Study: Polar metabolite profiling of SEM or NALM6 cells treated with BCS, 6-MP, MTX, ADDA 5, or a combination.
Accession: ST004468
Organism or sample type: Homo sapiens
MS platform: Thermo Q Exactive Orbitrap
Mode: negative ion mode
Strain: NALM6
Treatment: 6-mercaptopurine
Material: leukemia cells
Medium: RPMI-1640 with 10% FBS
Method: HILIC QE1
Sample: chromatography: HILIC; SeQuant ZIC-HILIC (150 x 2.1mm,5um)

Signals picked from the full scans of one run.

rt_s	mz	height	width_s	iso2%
367	300.019	1.6e6	3	-
367	350.994	1.6e6	5	-
367	217.036	1.6e6	6	-
367	492.069	1.6e6	4	-
367	161.046	1.5e6	6	-
367	165.997	1.5e6	6	-
367	307.003	1.5e6	5	-
367	155.046	1.5e6	6	-
367	271.058	1.4e6	5	-
367	303.084	1.4e6	4	-
367	180.013	1.4e6	6	-
367	351.012	1.4e6	5	75
367	303.036	1.4e6	3	-
367	181.026	1.4e6	6	-
367	307.068	1.4e6	4	-
367	76.012	1.3e6	6	-
367	199.025	1.2e6	6	-
367	256.047	1.2e6	5	-
367	317.052	1.2e6	3	-
367	311.053	1.2e6	4	-
367	193.035	1.1e6	6	-
367	259.046	1.1e6	4	-
367	348.030	1.1e6	5	-
367	164.059	1.1e6	6	-
367	116.035	1.1e6	8	-
367	230.067	1.1e6	4	-
367	227.068	1.1e6	4	-
367	254.016	1.0e6	5	-
367	201.088	1.0e6	8	-
367	389.074	1.0e6	5	-
367	272.089	1.0e6	3	-
367	248.078	9.9e5	4	-
367	203.020	9.8e5	6	-
367	115.040	9.8e5	6	-
367	263.041	9.6e5	5	-
367	301.068	9.3e5	4	-
367	273.062	9.3e5	4	-
367	381.971	9.2e5	4	-
367	259.978	9.2e5	12	-
367	187.025	9.0e5	6	-
367	219.015	8.8e5	6	-
367	272.003	8.7e5	6	-
367	216.052	8.7e5	8	-
367	201.982	8.6e5	6	-
367	412.083	8.5e5	5	-
367	133.041	8.4e5	8	-
367	187.098	8.4e5	6	-
367	376.058	8.3e5	5	-
367	229.083	8.2e5	4	-
367	139.051	8.2e5	8	-
367	167.005	8.0e5	6	-
367	244.047	8.0e5	4	-
367	274.026	7.8e5	4	-
367	163.051	7.7e5	6	-
367	419.084	7.6e5	4	-
367	257.031	7.6e5	3	-
367	300.073	7.5e5	6	-
367	289.057	7.5e5	4	-
367	269.078	7.5e5	5	-
367	73.030	7.4e5	6	-
367	203.056	7.3e5	6	-
367	361.023	7.3e5	4	-
367	413.085	7.2e5	5	-
367	127.040	6.6e5	8	-
367	154.051	6.5e5	8	-
367	429.080	6.5e5	5	-
367	150.002	6.4e5	6	-
367	157.014	6.4e5	8	-
367	406.068	6.4e5	4	-
367	334.023	6.4e5	4	-
367	447.091	6.2e5	5	-
367	563.108	6.2e5	4	-
367	401.067	6.1e5	6	-
367	219.051	6.0e5	8	-
367	184.025	5.9e5	8	-
367	439.046	5.9e5	5	-
367	202.072	5.8e5	8	-
367	511.076	5.8e5	5	-
367	197.057	5.8e5	6	-
367	463.055	5.6e5	5	-
367	359.111	5.5e5	6	-
367	188.020	5.5e5	6	-
367	373.023	5.5e5	5	-
367	155.035	5.3e5	6	-
367	461.076	5.0e5	4	-
367	182.046	5.0e5	8	-
367	193.062	5.0e5	6	-
367	313.981	4.9e5	3	-
367	194.046	4.9e5	8	-
367	449.076	4.9e5	5	-
367	137.024	4.8e5	13	-
367	314.052	4.7e5	4	-
367	104.035	4.7e5	6	-
367	353.036	4.6e5	4	-
367	209.057	4.5e5	6	-
367	124.040	4.5e5	8	-
367	513.047	4.4e5	5	-
374	253.003	5.2e5	5	-
375	485.080	5.7e6	3	-
375	396.961	5.6e6	5	-
375	233.031	5.6e6	5	-
375	89.025	5.5e6	13	-
375	128.035	5.5e6	18	-
375	190.094	5.5e6	10	-
375	255.063	5.2e6	5	-
375	407.064	5.0e6	5	-
375	106.023	4.6e6	13	-
375	228.013	4.3e6	5	-
375	180.067	4.1e6	13	-
375	335.063	4.1e6	5	-
375	333.019	4.1e6	8	-
375	123.999	4.0e6	8	-
375	321.001	3.6e6	5	-
375	85.030	3.1e6	39	-
375	230.011	2.9e6	5	12
375	228.997	2.8e6	13	-
375	275.041	2.8e6	4	-
375	322.004	2.8e6	8	-
375	192.052	2.7e6	6	-
375	382.966	2.6e6	8	-
375	247.046	2.6e6	8	13
375	275.022	2.5e6	8	-
375	269.040	2.5e6	7	-
375	159.030	2.4e6	26	-
375	278.013	2.3e6	6	-
375	161.009	2.2e6	8	-
375	413.067	2.2e6	8	-
375	125.024	2.1e6	8	-
375	319.988	1.9e6	7	-
375	292.068	1.8e6	6	-
375	392.037	1.8e6	7	-
375	492.069	1.8e6	6	-
375	378.989	1.6e6	6	-
375	213.041	1.6e6	16	-
375	586.993	1.6e6	6	-
375	350.976	1.6e6	5	-
375	306.036	1.6e6	6	-
375	241.021	1.5e6	5	-
375	142.023	1.5e6	6	-
375	342.095	1.5e6	5	-
375	300.019	1.5e6	8	-
375	121.041	1.4e6	6	-
375	200.020	1.4e6	5	-
375	120.999	1.4e6	5	-
375	277.057	1.4e6	6	-
375	272.003	1.4e6	5	-
375	291.036	1.4e6	7	-
375	265.057	1.4e6	8	-
375	161.046	1.3e6	11	-
375	183.078	1.3e6	6	-
375	217.036	1.3e6	6	-
375	189.041	1.3e6	22	-
375	246.062	1.3e6	5	-
375	215.020	1.3e6	22	-
375	303.036	1.3e6	8	-
375	273.073	1.3e6	5	-
375	165.997	1.3e6	5	-
375	271.058	1.3e6	3	-
375	152.035	1.2e6	32	-
375	363.997	1.2e6	7	-
375	168.984	1.2e6	29	-
375	350.994	1.2e6	5	-
375	245.031	1.2e6	6	-
375	126.020	1.1e6	37	-
375	406.068	1.1e6	6	-
375	155.046	1.1e6	6	-
375	385.090	1.1e6	5	-
375	83.014	1.1e6	26	-
375	150.002	1.1e6	5	-
375	248.078	1.1e6	14	-
375	105.016	1.0e6	5	-
375	307.068	1.0e6	8	-
375	426.938	9.9e5	6	-
375	154.981	9.9e5	35	-
375	277.038	9.8e5	7	-
375	212.057	9.6e5	6	-
375	107.024	9.6e5	18	-
375	275.980	9.4e5	13	-
375	595.098	9.4e5	3	-
375	377.054	9.2e5	6	-
375	227.068	9.2e5	8	-
375	201.088	8.9e5	6	-
375	287.042	8.9e5	8	-
375	307.003	8.7e5	8	-
375	256.047	8.7e5	5	-
375	140.035	8.6e5	27	-
375	353.009	8.6e5	6	-
375	169.014	8.5e5	14	-
375	361.023	8.5e5	4	-
375	72.993	8.3e5	19	-
375	201.052	8.2e5	8	-
375	363.039	8.1e5	6	-
375	413.085	7.9e5	3	-
375	179.046	7.8e5	21	-
375	219.051	7.8e5	11	-
375	229.083	7.6e5	5	-
375	245.078	7.6e5	4	-
375	563.107	7.6e5	4	-
375	307.970	7.5e5	7	-
375	143.035	7.5e5	14	-
